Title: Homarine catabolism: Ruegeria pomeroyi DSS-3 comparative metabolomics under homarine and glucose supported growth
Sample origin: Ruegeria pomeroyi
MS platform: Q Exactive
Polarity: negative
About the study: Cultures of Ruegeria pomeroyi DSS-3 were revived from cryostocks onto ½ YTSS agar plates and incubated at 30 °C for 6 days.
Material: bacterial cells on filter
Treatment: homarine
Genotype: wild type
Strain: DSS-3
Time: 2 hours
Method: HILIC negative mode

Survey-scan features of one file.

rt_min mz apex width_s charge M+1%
9.07 242.103 7.2e4 26 - -
9.09 133.051 1.7e5 11 - -
9.09 124.051 1.3e5 29 - -
9.09 162.066 1.0e5 5 - -
9.09 90.009 9.4e4 10 - -
9.09 93.008 9.1e4 8 - -
9.09 187.062 6.3e4 7 - -
9.09 172.062 6.1e4 22 - -
9.09 165.077 4.9e4 32 - -
9.09 183.067 4.6e4 17 - -
9.09 134.071 4.2e4 23 - -
9.09 121.043 3.5e4 10 - -
9.09 174.077 3.3e4 21 - -
9.09 98.035 3.1e4 6 - -
9.11 216.088 5.2e4 38 - -
9.11 158.040 5.0e4 8 - -
9.11 160.062 4.6e4 11 - -
9.11 123.019 4.4e4 28 - -
9.11 119.060 3.3e4 7 - -
9.12 211.931 1.4e5 61 - -
9.12 164.046 4.2e4 33 - -
9.14 156.042 9.3e4 12 - -
9.14 169.098 6.7e4 28 - -
9.14 84.019 6.1e4 7 - -
9.14 63.999 4.7e4 37 - -
9.14 184.062 3.9e4 17 - -
9.15 223.029 1.9e5 32 - -
9.15 227.023 6.8e4 29 - -
9.15 390.886 5.6e4 50 - -
9.15 115.006 3.8e4 17 - -
9.15 311.169 3.4e4 18 - -
9.17 225.026 2.0e5 32 - -
9.17 129.892 4.0e4 16 - -
9.18 187.097 1.4e5 18 - -
9.18 132.953 1.3e5 41 - -
9.18 406.902 4.4e4 25 - -
9.20 257.925 7.0e4 58 - -
9.21 154.086 3.5e4 17 - -
9.21 210.078 3.5e4 15 - -
9.21 94.029 3.3e4 6 - -
